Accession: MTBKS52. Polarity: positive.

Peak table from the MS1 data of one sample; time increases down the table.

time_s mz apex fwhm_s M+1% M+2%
157 398.158 1.3e1 5 - -
158 370.010 5.4e1 4 41 -
159 261.052 3.6e1 3 - -
159 137.029 1.6e1 4 - -
159 227.110 2.6e1 3 - -
159 112.968 9.1e0 5 - -
160 165.061 3.7e1 4 - -
160 123.048 2.6e1 4 - -
161 186.965 1.4e1 3 - -
161 142.970 1.0e1 7 - -
162 422.172 2.9e1 8 - -
162 308.099 5.9e1 4 - -
162 202.116 4.4e1 4 - -
162 422.164 4.4e1 5 - -
162 233.156 3.1e1 3 - -
162 128.956 2.5e1 6 - -
162 139.967 1.2e1 3 - -
162 201.013 9.8e0 5 - -
163 406.167 1.3e1 3 - -
163 201.134 2.9e1 3 - -
166 308.103 6.2e1 4 - -
166 158.089 1.9e1 5 - -
166 177.059 1.1e1 2 - -
166 348.185 1.0e1 3 - -
167 259.049 3.0e1 4 - -
168 111.022 1.8e1 16 - -
169 423.193 1.2e1 5 - -
169 201.020 1.1e1 3 - -
169 128.958 3.2e1 5 - -
170 155.006 2.8e1 7 - -
170 138.059 1.0e1 4 - -
170 159.031 3.4e1 3 - -
171 132.104 2.4e1 4 - -
172 130.974 2.0e1 4 - -
172 185.989 1.3e1 3 - -
172 143.122 1.0e1 3 - -
174 111.026 2.0e1 4 - -
176 335.118 5.8e1 3 - -
176 113.969 5.0e1 57 - -
176 116.073 1.1e1 3 - -
177 168.071 3.4e1 3 - -
178 410.194 1.2e1 4 - -
179 155.006 3.1e1 8 13 -
180 102.096 2.1e1 8 - -
180 145.933 1.0e1 6 - -
180 111.023 1.7e1 10 - -
181 113.968 5.4e1 8 - -
181 130.971 2.5e1 7 - -
182 373.246 1.6e1 3 - -
183 158.969 4.6e1 17 - -
184 289.131 1.0e1 7 - -
184 757.180 3.1e1 5 - -
186 102.093 2.1e1 6 - -
187 128.955 3.2e1 6 - -
187 348.187 1.4e1 3 - -
188 130.976 2.8e1 5 - -
188 128.959 2.8e1 3 - -
188 116.074 1.0e1 8 - -
189 700.166 4.2e1 2 - -
190 702.179 1.1e1 5 - -
191 223.113 3.3e1 4 - -
191 159.096 2.4e1 4 - -
192 192.073 2.4e1 3 - -
193 207.075 4.9e1 3 - -
193 308.176 4.1e1 2 - -
193 443.035 3.2e1 3 - -
193 231.071 3.0e1 2 - -
193 102.097 2.9e1 15 - -
193 407.156 1.5e1 4 - -
194 295.175 3.0e1 3 - -
194 787.198 4.3e1 3 - -
195 599.176 4.9e1 4 - -
195 155.008 2.5e1 14 - -
195 166.090 2.5e1 3 - -
197 167.076 1.2e1 4 - -
197 110.021 9.1e0 14 - -
198 360.234 2.8e1 4 - -
199 128.958 2.8e1 3 - -
199 170.062 2.2e1 3 - -
199 155.002 2.3e1 3 - -
199 436.160 2.2e1 4 - -
199 339.100 1.1e1 5 - -
200 259.127 1.8e1 4 - -
200 185.988 1.3e1 4 - -
201 111.025 2.2e1 17 - -
201 232.188 2.9e1 5 - -
203 114.097 1.7e1 3 - -
204 599.185 4.3e1 5 - -
204 102.096 2.5e1 21 - -
205 147.051 4.9e1 5 - -
206 449.164 3.5e1 4 - -
206 193.092 1.8e1 3 - -
208 693.091 5.4e1 3 - -
208 128.956 2.6e1 8 - -
208 197.088 3.6e1 3 - -
208 130.970 2.0e1 5 - -
209 583.176 5.4e1 3 - -
209 128.958 3.1e1 9 - -
209 115.968 9.9e0 8 - -
210 182.990 1.2e1 6 - -
211 112.020 1.8e1 4 - -
211 201.014 1.7e1 7 - -
211 111.024 2.3e1 14 - -
211 374.235 2.0e1 4 - -
212 113.969 5.6e1 39 - -
212 259.114 3.3e1 4 - -
212 339.123 9.7e0 5 - -
213 457.118 5.2e1 5 - -
213 127.080 3.7e1 3 - -
213 155.006 2.4e1 3 - -
213 417.242 2.4e1 3 - -
213 130.973 2.2e1 8 - -
213 334.044 5.7e1 2 - -
213 342.183 4.1e1 3 - -
213 117.096 3.9e1 3 - -
214 279.146 6.0e1 3 - -
214 377.186 2.6e1 5 - -
214 233.989 1.4e1 3 - -
214 437.186 2.9e1 3 - -
216 634.082 4.7e1 3 - -
216 318.039 1.7e1 5 - -
216 604.162 1.1e1 3 - -
216 1164.316 1.7e1 3 - -
216 457.126 1.7e1 3 - -
217 597.162 3.8e1 4 - -
217 603.148 3.5e1 4 - -
217 1217.238 2.2e1 3 - -
217 169.979 9.5e0 7 - -
218 130.165 2.2e1 3 - -
219 727.212 5.7e1 5 57 -
219 182.987 1.0e1 5 - -
219 683.187 9.9e0 4 - -
220 444.228 5.6e1 2 - -
220 479.093 1.5e1 4 - -
220 451.118 1.1e1 4 - -
221 142.964 1.1e1 5 - -
222 147.053 2.9e1 4 - -
222 487.914 2.2e1 2 - -
222 616.263 1.8e1 3 - -
222 565.154 1.5e1 7 - -
222 773.234 4.4e1 3 - -
223 102.094 1.6e1 3 - -
223 158.968 4.8e1 31 - -
224 102.096 2.5e1 10 - -
225 113.969 4.3e1 9 - -
225 667.853 2.2e1 3 93 -
225 111.024 2.1e1 6 - -
225 111.982 1.1e1 4 - -
226 130.974 2.5e1 6 - -
226 155.010 2.5e1 8 - -
226 182.993 1.3e1 6 - -
226 452.181 4.3e1 2 - -
226 409.188 2.0e1 2 - -
228 360.227 1.8e1 4 - -
228 614.160 5.8e1 7 24 -
228 580.632 2.7e1 6 - -
228 1183.291 2.4e1 3 - -
228 339.057 1.4e1 5 - -
229 680.077 6.1e1 5 - -
229 675.095 1.3e1 5 - -
231 607.617 5.5e1 6 - -
231 635.086 4.6e1 6 - -
231 338.559 3.3e1 6 - -
231 1214.729 1.1e1 3 - -
231 581.728 4.3e1 6 - -
231 1217.228 2.6e1 6 - -
231 636.077 1.7e1 3 - -
232 603.131 4.7e1 4 - -
232 1201.256 1.5e1 2 - -
232 587.150 3.4e1 2 47 -
232 599.616 2.3e1 4 - -
232 797.349 1.0e1 3 - -
233 625.178 2.3e1 3 - -
234 1175.328 5.0e1 4 - -
234 659.128 1.4e1 4 - -
235 443.152 1.2e1 4 - -
235 1831.483 5.5e1 2 - -
235 633.154 4.8e1 2 - -
235 1885.397 2.6e1 2 - -
236 627.176 5.5e1 3 - -
236 447.106 3.3e1 4 - -
236 628.167 2.0e1 4 - -
236 649.126 2.2e1 5 - -
237 111.021 1.9e1 7 - -
237 349.157 1.9e1 6 - -
237 179.074 2.6e1 2 - -
237 102.098 2.0e1 8 - -
237 111.024 2.0e1 5 - -
237 155.010 1.8e1 5 - -
238 640.286 5.1e1 3 - -
238 102.091 1.9e1 5 - -
239 128.960 2.4e1 4 - -
239 175.154 4.6e1 5 - -
239 463.224 1.7e1 4 - -
239 338.063 1.6e1 5 - -
240 635.314 2.7e1 5 - -
240 113.969 4.9e1 11 - -
240 406.205 2.2e1 4 - -
241 191.152 6.1e1 3 - -
241 442.137 5.5e1 3 39 -
